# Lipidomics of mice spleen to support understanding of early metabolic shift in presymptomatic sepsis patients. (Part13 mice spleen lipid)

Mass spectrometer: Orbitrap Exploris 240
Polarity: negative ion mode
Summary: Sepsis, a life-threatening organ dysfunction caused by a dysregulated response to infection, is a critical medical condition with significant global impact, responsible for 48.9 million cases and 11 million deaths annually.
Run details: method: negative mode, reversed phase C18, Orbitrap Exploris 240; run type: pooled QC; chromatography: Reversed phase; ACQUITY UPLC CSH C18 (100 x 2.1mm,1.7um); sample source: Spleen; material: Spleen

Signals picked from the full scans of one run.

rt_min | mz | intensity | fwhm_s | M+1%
5.99 | 815.140 | 7.3e5 | 7 | -
5.99 | 828.154 | 3.3e5 | 7 | 65
5.99 | 906.978 | 3.3e5 | 6 | 86
5.99 | 894.008 | 2.6e5 | 7 | -
5.99 | 911.088 | 2.6e5 | 5 | 55
6.00 | 889.063 | 1.6e6 | 8 | -
6.00 | 800.544 | 1.4e6 | 11 | 49
6.00 | 831.112 | 9.0e5 | 9 | 69
6.00 | 930.013 | 4.3e5 | 7 | 55
6.00 | 876.040 | 4.2e5 | 8 | -
6.00 | 903.114 | 3.9e5 | 12 | -
6.00 | 928.014 | 3.5e5 | 7 | 72
6.01 | 866.008 | 3.8e5 | 7 | 86
6.01 | 826.062 | 3.7e5 | 8 | 79
6.01 | 892.010 | 3.1e5 | 7 | -
6.04 | 1069.095 | 4.5e5 | 4 | 90
6.04 | 1090.015 | 3.6e5 | 3 | 74
6.04 | 1088.015 | 3.0e5 | 5 | -
6.04 | 1079.983 | 2.7e5 | 5 | 61
6.05 | 854.042 | 1.9e6 | 3 | 62
6.05 | 864.069 | 1.8e6 | 3 | 78
6.05 | 817.152 | 9.6e5 | 3 | 68
6.05 | 874.099 | 7.2e5 | 3 | 59
6.05 | 844.015 | 4.1e5 | 3 | 75
6.05 | 848.009 | 3.5e5 | 3 | -
6.05 | 880.118 | 3.0e5 | 3 | -
6.07 | 977.133 | 1.1e6 | 4 | -
6.08 | 966.104 | 2.3e6 | 18 | 80
6.08 | 978.131 | 1.2e6 | 4 | -
6.10 | 954.121 | 2.8e6 | 15 | -
6.10 | 773.205 | 1.9e6 | 3 | 69
6.10 | 786.508 | 1.3e6 | 8 | 73
6.10 | 639.126 | 1.1e6 | 6 | -
6.10 | 640.129 | 7.8e5 | 4 | -
6.10 | 667.139 | 6.7e5 | 3 | 41
6.10 | 669.119 | 5.3e5 | 3 | -
6.11 | 713.145 | 1.0e6 | 5 | -
6.11 | 952.175 | 9.6e5 | 11 | -
6.11 | 714.147 | 8.1e5 | 5 | 65
6.12 | 567.088 | 9.0e5 | 5 | 47
6.13 | 1007.097 | 6.2e5 | 8 | -
6.13 | 962.067 | 4.8e5 | 6 | -
6.14 | 951.178 | 2.4e6 | 12 | -
6.14 | 975.099 | 1.6e6 | 6 | -
6.14 | 203.074 | 1.5e6 | 7 | -
6.14 | 977.096 | 1.2e6 | 5 | -
6.14 | 945.203 | 1.1e6 | 8 | 94
6.14 | 219.551 | 6.3e5 | 6 | -
6.14 | 874.180 | 5.2e5 | 6 | -
6.15 | 299.044 | 1.6e6 | 8 | -
6.15 | 932.135 | 1.4e6 | 8 | 84
6.15 | 979.096 | 1.1e6 | 5 | -
6.15 | 923.106 | 1.0e6 | 7 | -
6.15 | 974.099 | 1.0e6 | 5 | -
6.15 | 913.191 | 9.5e5 | 8 | -
6.15 | 219.557 | 8.1e5 | 6 | -
6.15 | 201.071 | 7.4e5 | 9 | -
6.15 | 857.207 | 6.4e5 | 7 | -
6.15 | 227.022 | 5.8e5 | 3 | -
6.16 | 298.047 | 2.5e6 | 7 | -
6.16 | 317.072 | 1.3e6 | 6 | -
6.16 | 1005.094 | 1.1e6 | 5 | 95
6.16 | 581.140 | 1.1e6 | 6 | -
6.16 | 961.072 | 1.1e6 | 25 | -
6.16 | 1004.092 | 9.3e5 | 6 | -
6.16 | 997.162 | 9.1e5 | 9 | -
6.16 | 921.104 | 8.5e5 | 10 | 92
6.16 | 736.494 | 7.5e5 | 4 | -
6.16 | 219.807 | 6.6e5 | 6 | -
6.16 | 994.046 | 6.5e5 | 8 | -
6.17 | 907.210 | 1.7e6 | 6 | 46
6.17 | 655.158 | 1.5e6 | 7 | 59
6.17 | 902.215 | 1.4e6 | 8 | -
6.17 | 243.053 | 1.2e6 | 6 | -
6.17 | 911.195 | 9.8e5 | 6 | -
6.17 | 219.307 | 8.6e5 | 7 | -
6.17 | 1003.093 | 8.5e5 | 5 | -
6.18 | 931.134 | 1.5e6 | 10 | -
6.18 | 912.195 | 1.2e6 | 6 | -
6.18 | 971.101 | 9.2e5 | 11 | 63
6.18 | 962.135 | 5.8e5 | 5 | -
6.18 | 219.801 | 5.6e5 | 5 | -
6.19 | 955.121 | 2.5e6 | 16 | 66
6.19 | 998.159 | 6.6e5 | 8 | -
6.19 | 1016.085 | 5.3e5 | 7 | -
6.20 | 956.071 | 2.5e6 | 25 | 81
6.20 | 962.068 | 5.7e5 | 5 | -
6.21 | 960.131 | 6.6e5 | 10 | -
6.23 | 863.162 | 1.4e6 | 6 | -
6.23 | 865.164 | 1.3e6 | 3 | 41
6.23 | 864.165 | 1.3e6 | 5 | -
6.23 | 803.198 | 1.0e6 | 10 | -
6.23 | 823.549 | 8.3e5 | 6 | -
6.25 | 976.135 | 1.4e6 | 15 | 83
6.25 | 995.047 | 4.5e5 | 4 | -
6.26 | 445.084 | 3.7e5 | 5 | -
6.27 | 750.165 | 9.4e5 | 9 | -
6.27 | 667.140 | 5.1e5 | 5 | -
6.27 | 801.546 | 3.4e5 | 3 | -
6.29 | 755.175 | 1.3e6 | 7 | 70
6.29 | 773.069 | 7.1e5 | 8 | -
6.29 | 803.143 | 6.5e5 | 7 | -
6.29 | 1421.265 | 4.9e5 | 5 | -
6.30 | 828.095 | 1.8e6 | 8 | -
6.30 | 417.071 | 1.1e6 | 3 | -
6.30 | 725.144 | 8.3e5 | 8 | 41
6.30 | 567.088 | 6.3e5 | 9 | -
6.30 | 785.096 | 5.9e5 | 5 | -
6.30 | 786.095 | 5.7e5 | 7 | -
6.30 | 227.494 | 3.1e5 | 7 | -
6.31 | 594.185 | 7.7e5 | 6 | -
6.31 | 774.068 | 5.8e5 | 5 | -
6.31 | 871.533 | 5.7e5 | 5 | -
6.31 | 742.155 | 5.5e5 | 9 | -
6.32 | 639.127 | 2.5e6 | 7 | 59
6.32 | 809.038 | 2.4e6 | 7 | -
6.32 | 849.112 | 9.9e5 | 6 | 73
6.32 | 389.076 | 7.5e5 | 7 | -
6.32 | 768.188 | 5.2e5 | 7 | -
6.32 | 751.158 | 5.0e5 | 7 | -
6.32 | 1420.261 | 4.9e5 | 5 | -
6.32 | 814.030 | 4.3e5 | 7 | -
6.32 | 1423.263 | 4.0e5 | 4 | -
6.32 | 783.098 | 3.9e5 | 4 | -
6.33 | 803.102 | 2.4e6 | 7 | 72
6.33 | 724.146 | 2.2e6 | 8 | -
6.33 | 822.062 | 1.3e6 | 8 | 43
6.33 | 830.094 | 1.0e6 | 8 | -
6.33 | 775.067 | 6.7e5 | 7 | -
6.33 | 789.144 | 4.4e5 | 7 | -
6.34 | 808.036 | 2.6e6 | 8 | -
6.34 | 655.068 | 5.1e5 | 5 | 62
6.34 | 766.095 | 4.0e5 | 5 | -
6.36 | 898.152 | 7.0e5 | 7 | -
6.36 | 852.112 | 3.3e5 | 3 | -
6.36 | 1018.020 | 2.7e5 | 8 | -
6.37 | 934.127 | 1.8e6 | 9 | 65
6.37 | 812.033 | 1.4e6 | 8 | 56
6.37 | 853.135 | 6.6e5 | 9 | 74
6.37 | 1030.048 | 5.5e5 | 7 | -
6.37 | 1028.049 | 4.6e5 | 7 | 103
6.37 | 894.549 | 4.4e5 | 5 | 41
6.37 | 288.936 | 3.1e5 | 7 | -
6.38 | 933.125 | 1.8e6 | 10 | -
6.38 | 880.153 | 6.2e5 | 7 | 69
6.38 | 929.132 | 5.3e5 | 7 | 81
6.38 | 964.076 | 5.2e5 | 11 | -
6.38 | 942.022 | 5.0e5 | 9 | 84
6.38 | 1020.019 | 3.9e5 | 7 | -
6.38 | 970.171 | 3.8e5 | 9 | -
6.39 | 952.051 | 1.3e6 | 9 | 83
6.39 | 1009.129 | 8.3e5 | 9 | 79
6.39 | 879.128 | 7.2e5 | 12 | -
6.39 | 1007.147 | 6.6e5 | 10 | 78
6.39 | 713.146 | 4.9e5 | 5 | -
6.39 | 956.149 | 4.4e5 | 5 | 77
6.39 | 1032.046 | 2.7e5 | 4 | -
6.40 | 877.129 | 9.8e5 | 11 | -
6.40 | 967.172 | 7.4e5 | 12 | 85
6.40 | 1084.144 | 3.5e5 | 6 | 84
6.40 | 1102.068 | 3.0e5 | 5 | 83
6.41 | 952.178 | 3.7e5 | 10 | -
6.41 | 1083.145 | 3.1e5 | 7 | -
6.41 | 992.048 | 2.6e5 | 7 | -
6.42 | 870.184 | 4.0e5 | 7 | -
6.42 | 892.086 | 2.8e5 | 6 | -
6.43 | 962.077 | 9.5e5 | 9 | 68
6.43 | 210.950 | 3.8e5 | 8 | -
6.43 | 256.955 | 3.7e5 | 6 | -
6.43 | 894.205 | 2.8e5 | 8 | 84
6.44 | 954.049 | 1.1e6 | 10 | 61
6.44 | 769.148 | 6.6e5 | 5 | 66
6.44 | 873.159 | 3.7e5 | 7 | -
6.44 | 778.044 | 2.9e5 | 3 | 49
6.44 | 788.073 | 2.7e5 | 4 | -
6.45 | 979.134 | 4.0e5 | 6 | 70
6.45 | 874.160 | 3.4e5 | 7 | -
6.47 | 945.020 | 4.1e5 | 9 | 86
6.48 | 745.119 | 3.0e5 | 7 | -
6.49 | 754.176 | 4.0e5 | 3 | -
6.50 | 776.067 | 1.2e6 | 10 | -
6.50 | 869.554 | 9.2e5 | 7 | 80
6.51 | 755.174 | 2.3e6 | 10 | 55
6.51 | 724.144 | 1.5e6 | 10 | -
6.51 | 461.116 | 5.7e5 | 36 | -
6.52 | 773.533 | 1.5e6 | 7 | -
6.52 | 593.220 | 1.5e6 | 8 | -
6.52 | 777.064 | 1.2e6 | 8 | -
6.52 | 784.100 | 5.5e5 | 4 | -
6.52 | 833.042 | 4.9e5 | 4 | -
6.53 | 749.168 | 1.9e6 | 11 | 47
6.53 | 762.507 | 1.7e6 | 6 | 53
6.53 | 753.155 | 1.1e6 | 6 | -
6.53 | 767.133 | 7.6e5 | 6 | -
6.53 | 758.171 | 6.4e5 | 5 | -
6.53 | 227.495 | 4.7e5 | 3 | -
6.54 | 661.108 | 2.7e6 | 7 | 62
6.54 | 611.132 | 2.3e6 | 7 | -
6.54 | 613.129 | 1.7e6 | 5 | -
6.54 | 774.069 | 1.6e6 | 10 | -
